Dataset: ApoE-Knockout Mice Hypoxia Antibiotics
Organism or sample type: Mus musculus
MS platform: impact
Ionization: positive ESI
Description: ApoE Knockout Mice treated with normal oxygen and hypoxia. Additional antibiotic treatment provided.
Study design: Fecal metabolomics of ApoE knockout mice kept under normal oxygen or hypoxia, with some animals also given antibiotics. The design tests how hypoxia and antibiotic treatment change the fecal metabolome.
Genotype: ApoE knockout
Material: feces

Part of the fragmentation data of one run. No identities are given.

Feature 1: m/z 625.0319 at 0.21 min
strong (>30%): 622.028 623.030
medium (5-30%): 477.989 540.006 541.008 558.015
weak (<5%): 331.953 393.970 413.977 415.972 455.986 475.994

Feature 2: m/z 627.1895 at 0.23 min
strong (>30%): 111.044 154.064 264.101 624.032
medium (5-30%): 136.052 155.065 186.071 204.088 221.084 241.024 265.096 310.999 353.960 376.089 395.979 418.956 504.128 542.010 560.026 623.034 625.035 627.190

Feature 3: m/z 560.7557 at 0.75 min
strong (>30%): 154.063
medium (5-30%): 111.042 112.048 120.081 129.104 136.054 141.065 147.111 175.120 185.165 186.090 186.166 210.097 261.155 264.097 348.184 376.093 405.177 405.205 502.216 515.265 533.266

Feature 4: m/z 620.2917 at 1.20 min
strong (>30%): 477.989 540.006 558.017
medium (5-30%): 269.936 289.942 290.927 331.955 351.962 391.973 393.970 413.976 415.973 455.988 475.993 541.011
weak (<5%): 204.972 287.949 291.942 329.958 333.949 349.963 457.983

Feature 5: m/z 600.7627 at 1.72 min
strong (>30%): 111.044 120.081 136.053 154.064 261.157 264.099
medium (5-30%): 129.102 138.058 147.110 155.062 164.069 169.094 175.117 209.093 227.124 244.135 258.146 288.134 306.143 374.240 376.094 522.149

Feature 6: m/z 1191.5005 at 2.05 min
strong (>30%): 462.267 463.271 480.277 498.288
medium (5-30%): 337.251 464.268 481.280 482.278 499.290 500.290 516.297 1013.576 1014.578 1031.588 1032.591 1111.544 1112.546
weak (<5%): 478.260 517.300 1015.579 1033.589 1093.533

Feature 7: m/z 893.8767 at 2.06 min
strong (>30%): 462.267 480.276
medium (5-30%): 337.252 338.254 463.270 464.267 481.279 498.287 499.291
weak (<5%): 126.022 208.065 319.241 478.261 482.277 516.296

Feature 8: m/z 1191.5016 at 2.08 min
strong (>30%): 462.267 480.277 498.288
medium (5-30%): 337.252 463.270 464.267 481.280 482.279 499.291 516.297 517.301 1013.575 1014.581 1031.587 1032.594 1111.544 1112.545
weak (<5%): 338.257 500.289 995.564 1015.579 1033.596

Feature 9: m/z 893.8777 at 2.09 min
strong (>30%): 462.266 463.268 480.277
medium (5-30%): 337.253 338.255 464.266 481.279 498.286 499.289 516.301
weak (<5%): 126.022 159.116 208.065 209.133 227.140 319.241 320.242 460.250 465.266 478.262 482.281 517.302

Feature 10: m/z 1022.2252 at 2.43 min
strong (>30%): 355.263 373.273
medium (5-30%): 337.253 356.266 374.276 391.283
weak (<5%): 159.116 313.217 338.256 343.264 357.269 375.280 392.287 409.293 817.578 818.581

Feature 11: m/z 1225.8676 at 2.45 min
strong (>30%): 355.264 373.274
medium (5-30%): 356.266 374.277 391.284
weak (<5%): 337.252 375.279 392.287 817.579

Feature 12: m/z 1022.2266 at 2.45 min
strong (>30%): 355.263 373.273
medium (5-30%): 319.243 337.254 338.252 356.266 357.268 374.277 375.280 391.284 498.288
weak (<5%): 159.118 161.135 193.120 207.140 313.213 392.282 462.265 480.272 533.318 613.277 817.573

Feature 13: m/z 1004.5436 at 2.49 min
strong (>30%): 462.266 463.269 480.277 498.286
medium (5-30%): 297.184 335.237 337.254 338.259 373.273 460.245 464.273 478.264 479.264 481.278 482.282 496.272 499.293 516.285
weak (<5%): 180.096 227.140 355.269 500.291

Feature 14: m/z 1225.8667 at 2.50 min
strong (>30%): 355.264 373.274 391.284
medium (5-30%): 337.252 356.267 371.258 374.277 389.268 392.287 407.279 817.578
weak (<5%): 357.270 372.260 375.279 390.272 393.290 408.282 818.582

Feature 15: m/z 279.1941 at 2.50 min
strong (>30%): 105.070 117.070 178.078 191.086 205.102 218.109 233.132
medium (5-30%): 91.053 115.054 129.068 155.085 179.086 190.079 192.092 193.098 203.085 204.093 206.106 216.095 217.104 219.112 234.137

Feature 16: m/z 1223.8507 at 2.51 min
strong (>30%): 355.263 373.274 391.284
medium (5-30%): 337.253 356.266 371.258 374.277 392.287 407.278 817.578
weak (<5%): 375.279 389.268 818.582

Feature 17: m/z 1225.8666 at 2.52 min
strong (>30%): 355.263 373.274 391.284
medium (5-30%): 337.253 356.267 371.259 374.277 392.287 817.579
weak (<5%): 159.118 357.270 375.281 389.266 393.288 407.277 818.580

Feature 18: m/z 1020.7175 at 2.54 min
strong (>30%): 355.263 373.273
medium (5-30%): 159.118 337.252 356.265 374.278 391.283 392.283 409.294 462.267 498.286
weak (<5%): 185.137 338.253 357.262 375.277 413.307 480.276 499.293 533.320 597.267 817.579 818.587

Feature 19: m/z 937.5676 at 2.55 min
strong (>30%): 373.273 413.304 414.307
medium (5-30%): 197.083 355.262 356.267 371.254 374.276 391.284 395.293 396.297 397.308 398.312 415.319 416.323 431.313
weak (<5%): 159.119 161.133 269.192 389.268 407.275 409.293

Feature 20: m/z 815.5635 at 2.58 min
strong (>30%): 353.248 355.263 373.273
medium (5-30%): 159.117 335.237 337.253 343.263 354.250 356.266 371.258 372.261 374.276 389.268 390.271 391.283 407.278
weak (<5%): 147.118 161.133 195.138 319.243 325.252 336.239

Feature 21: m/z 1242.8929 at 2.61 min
strong (>30%): 373.275
medium (5-30%): 355.264 374.277 391.284 426.322 427.324 817.580 818.583
weak (<5%): 356.267 375.281 392.287 431.276 799.570 800.572 819.585

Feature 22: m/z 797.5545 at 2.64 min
strong (>30%): 353.247 355.263 373.274 389.268
medium (5-30%): 159.116 161.132 195.138 207.139 247.169 261.188 319.241 335.235 337.253 343.262 354.250 356.267 357.277 371.257 372.263 374.276 375.280 390.272

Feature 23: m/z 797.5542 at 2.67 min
strong (>30%): 355.263 373.272 389.267
medium (5-30%): 135.116 161.132 173.131 247.170 259.170 261.184 335.236 337.251 343.260 353.246 354.250 356.264 357.280 369.239 371.257 372.263 374.276 390.273 391.284

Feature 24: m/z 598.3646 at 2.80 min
strong (>30%): 180.103
medium (5-30%): 181.106 303.170 304.172
weak (<5%): 124.076 182.106 305.181 345.179 470.263

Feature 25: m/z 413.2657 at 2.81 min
strong (>30%): 107.087 147.118 159.115 413.265
medium (5-30%): 86.096 133.102 135.118 145.101 148.118 161.133 171.102 175.145 183.026 189.169 197.133 201.132 213.166 228.193 281.222 311.253 355.146 358.278

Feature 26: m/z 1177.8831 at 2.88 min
strong (>30%): 357.279
medium (5-30%): 339.269 358.282 375.288 376.291
weak (<5%): 195.141 229.195 243.211 359.284

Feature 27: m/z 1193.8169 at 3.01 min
strong (>30%): 413.266
medium (5-30%): 411.250 412.255 414.270 415.272 803.540
weak (<5%): 373.273 391.282 431.273 454.290 531.305 801.526 804.541 805.546

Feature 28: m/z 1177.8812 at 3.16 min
strong (>30%): 357.280
medium (5-30%): 358.282 375.289 785.591 786.593
weak (<5%): 339.268 359.285 376.293 391.285 393.299

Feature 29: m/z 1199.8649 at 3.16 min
strong (>30%): 415.282
medium (5-30%): 413.266 416.286 433.292 807.572 808.574
weak (<5%): 414.269 417.287 434.296 809.576

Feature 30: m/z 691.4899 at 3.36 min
strong (>30%): 357.279 358.281
medium (5-30%): 147.118 195.138 201.163 203.178 215.180 221.152 229.196 243.213 247.170 253.195 282.281 299.199 339.266 355.259
weak (<5%): 161.132 175.150 181.126 211.148 254.200 275.200

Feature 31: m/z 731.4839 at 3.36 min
strong (>30%): 321.182 339.193
medium (5-30%): 184.076 322.187 340.195 413.266 415.280
weak (<5%): 149.133 157.097 161.131 320.156 321.252 337.176 337.236 339.250 340.137 341.197 380.219 414.279 416.287 433.287 434.297

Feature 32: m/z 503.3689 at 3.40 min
strong (>30%): 503.369
medium (5-30%): 91.053 96.094 107.087 109.076 121.101 135.045 145.106 161.136 164.120 170.092 175.074 187.114 197.141 211.082 243.142 255.210 269.133 326.157 339.265 485.357 486.359

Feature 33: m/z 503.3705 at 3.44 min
strong (>30%): 503.370
medium (5-30%): 111.114 114.097 121.105 133.105 140.073 155.022 161.100 161.136 234.991 243.209 277.145 295.205 342.228 349.187 392.995 441.301 452.205 485.358 486.364 501.319 501.356

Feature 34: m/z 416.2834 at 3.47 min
strong (>30%): 106.051 189.168 416.283
medium (5-30%): 118.090 119.084 131.055 133.101 145.061 147.117 159.118 161.133 165.090 169.114 175.145 186.091 187.152 199.152 201.165 215.173 273.183 315.243 357.281

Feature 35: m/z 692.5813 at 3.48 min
strong (>30%): 282.279
medium (5-30%): 252.269 283.282 300.288 357.277
weak (<5%): 95.084 150.134 184.074 253.200 264.268 284.286 301.295

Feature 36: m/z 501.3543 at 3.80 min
strong (>30%): 501.355
medium (5-30%): 104.105 107.087 109.106 131.085 140.068 146.979 164.993 181.193 184.073 186.076 194.127 199.114 215.085 239.109 277.180 308.939 338.138 435.225 445.273 498.330 499.346

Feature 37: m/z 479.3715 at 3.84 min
strong (>30%): 165.092 177.091
medium (5-30%): 107.085 125.002 126.022 137.135 149.097 161.097 166.094 179.071 184.074 191.108 203.107 203.143 205.122 219.134 231.136 239.179 240.099 243.138 259.171 425.345

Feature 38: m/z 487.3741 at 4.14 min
strong (>30%): 487.374
medium (5-30%): 83.051 105.073 123.162 137.061 140.082 144.015 155.094 159.102 159.120 165.029 173.116 185.109 187.111 194.105 222.145 227.118 247.153 279.185 363.246 425.285 485.050

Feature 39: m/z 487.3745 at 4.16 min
strong (>30%): 487.374
medium (5-30%): 91.055 130.045 140.064 147.117 153.096 185.131 195.111 198.096 204.115 233.157 234.118 249.026 253.106 313.249 334.341 369.272 381.234 406.195 413.216 421.273 477.732

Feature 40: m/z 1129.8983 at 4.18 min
strong (>30%): 359.294
medium (5-30%): 341.284 360.297
weak (<5%): 135.118 149.132 163.148 169.124 177.164 195.140 205.196 209.155 223.170 237.186 245.226 249.186 263.202 277.218 323.274 342.286 361.300 699.571 735.590

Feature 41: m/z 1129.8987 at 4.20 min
strong (>30%): 359.295
medium (5-30%): 323.273 341.284 360.299
weak (<5%): 135.117 149.133 163.149 169.122 177.165 191.180 195.139 205.197 209.154 223.169 237.185 245.226 249.185 263.202 277.217 342.287 361.300

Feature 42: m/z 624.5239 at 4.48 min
strong (>30%): 323.256 622.029
medium (5-30%): 324.259 540.005
weak (<5%): 325.262 393.972 455.987 475.995 477.990 541.010 558.017

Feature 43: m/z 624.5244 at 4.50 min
strong (>30%): 323.256 622.028
medium (5-30%): 324.259 477.989 540.006 558.018
weak (<5%): 325.262 331.951 393.970 413.974 415.971 455.990 475.995 541.008

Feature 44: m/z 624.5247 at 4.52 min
strong (>30%): 323.255 622.028
medium (5-30%): 324.260 393.971 477.991 540.007 558.020
weak (<5%): 331.956 413.979 415.972 455.990 475.993 541.009

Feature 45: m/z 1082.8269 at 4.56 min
strong (>30%): 146.984 723.491 782.567 783.569
medium (5-30%): 256.102 304.180 520.267 522.281 577.514 578.524 599.505 600.507 601.499 720.443 723.438 724.246 724.495 778.511 779.514 782.379 784.574 887.460

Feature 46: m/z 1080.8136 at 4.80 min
strong (>30%): 146.981 782.565 783.568
medium (5-30%): 147.018 164.997 486.174 577.520 578.519 599.503 600.508 601.499 715.901 721.453 723.489 724.486 725.488 782.385 782.467 784.568 785.571 843.953 926.318

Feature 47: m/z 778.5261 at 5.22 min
strong (>30%): 146.982 184.074
medium (5-30%): 95.085 164.992 185.077 204.088 264.265 351.188 467.251 573.491 575.520 577.523 595.467 596.472 597.485 599.416 599.499 719.399 719.460 723.491 778.530
weak (<5%): 61.067

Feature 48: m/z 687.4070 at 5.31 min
strong (>30%): 184.074 241.037 469.363 470.367
medium (5-30%): 93.069 133.106 141.020 148.985 163.109 165.093 181.011 184.049 238.158 284.299 285.196 289.197 353.162 466.259 471.373 685.370 685.495 687.406

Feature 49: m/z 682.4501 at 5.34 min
strong (>30%): 165.090
medium (5-30%): 97.098 121.102 141.024 155.015 159.030 166.097 184.074 185.077 205.122 225.237 275.213 284.141 317.218 357.230 369.146 384.156 523.825 538.484 679.496 679.553 680.568

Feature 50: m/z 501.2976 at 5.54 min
strong (>30%): 501.296
medium (5-30%): 105.067 110.073 140.054 163.106 165.052 188.153 213.130 245.843 423.304 483.342 499.332
weak (<5%): 321.276

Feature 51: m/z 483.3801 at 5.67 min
strong (>30%): 165.091 483.378
medium (5-30%): 98.987 105.071 109.099 133.106 135.124 147.119 149.136 166.100 179.143 193.196 205.076 228.176 264.267 349.212
weak (<5%): 180.072 188.121 191.184 348.975 389.800 481.262

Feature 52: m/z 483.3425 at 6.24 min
strong (>30%): 483.344
medium (5-30%): 85.028 105.071 131.089 145.105 147.115 157.104 181.124 191.057 203.068 203.102 226.252 313.281 369.353 375.390 403.353 467.354 470.340 481.356

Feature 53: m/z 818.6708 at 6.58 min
strong (>30%): 184.074
medium (5-30%): 83.052 144.106 149.092 164.991 185.077 186.082 212.134 264.270 282.278 283.286 300.299 301.214 318.303 463.340 561.517 620.594 621.611 638.604 639.604 656.620 657.621

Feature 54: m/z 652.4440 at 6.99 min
strong (>30%): 218.154 435.300
medium (5-30%): 81.072 146.066 175.131 178.124 184.070 218.085 219.158 252.269 264.266 368.368 435.195 436.300 636.591
weak (<5%): 105.071 109.070 141.115 265.268 298.215 315.194 583.475

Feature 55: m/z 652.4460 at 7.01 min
strong (>30%): 218.156 435.300
medium (5-30%): 219.133 219.158 250.253 252.248 264.270 265.275 300.286 349.236 436.305 437.306
weak (<5%): 193.125 202.110 202.136 213.220 220.171 236.246 270.277 293.211 319.127 355.193

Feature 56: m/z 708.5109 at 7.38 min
strong (>30%): 184.074
medium (5-30%): 184.040 185.079 439.204 495.267 496.270 551.328 552.327 553.344 607.392 608.395 663.450 664.456
weak (<5%): 105.108 125.002 133.090 235.128 495.188 497.276 547.886 609.395 706.535

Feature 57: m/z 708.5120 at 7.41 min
strong (>30%): 184.074 495.265 551.326 607.392
medium (5-30%): 185.075 439.203 496.274 552.334 553.331 608.393 663.451 664.458
weak (<5%): 133.083 186.077 371.242 383.094 460.785 497.282 608.545 609.390 663.364 706.532

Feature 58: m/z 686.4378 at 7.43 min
strong (>30%): 686.438
weak (<5%): 97.102 117.092 239.102 313.276 363.725 434.252 448.261 496.264 497.273 508.237 552.333 553.336 554.333 555.311 609.399 609.946 666.464 667.465 670.442 679.451 683.454

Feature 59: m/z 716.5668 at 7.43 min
strong (>30%): 184.075 252.268 264.269 265.273
medium (5-30%): 93.057 111.116 247.248 253.269 282.281 294.270 310.274 314.289 506.493 518.495 519.494 520.485 520.513 536.501 537.513 569.276 577.889 698.553

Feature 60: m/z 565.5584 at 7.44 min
strong (>30%): 264.270 282.279 310.311
medium (5-30%): 82.068 123.114 149.133 218.166 218.881 231.875 241.136 252.270 253.269 265.275 283.280 292.301 296.296 299.304 309.090 311.311 327.338 328.328 563.346

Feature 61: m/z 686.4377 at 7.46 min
strong (>30%): 686.439
medium (5-30%): 313.271
weak (<5%): 117.091 123.116 139.153 158.087 184.076 193.141 217.129 239.242 240.233 266.259 283.175 298.267 364.166 437.243 441.215 498.273 553.332 554.267 610.394 682.962

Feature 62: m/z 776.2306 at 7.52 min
strong (>30%): 223.065 281.052 285.009 299.063 355.070 359.029 429.087
medium (5-30%): 146.982 167.055 184.073 225.045 267.001 300.058 303.022 341.019 356.070 357.068 360.032 371.100 372.102 373.078 721.492

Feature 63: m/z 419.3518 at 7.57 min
strong (>30%): 153.054
medium (5-30%): 99.038 107.087 125.062 141.060 154.056 294.106 307.220 417.250
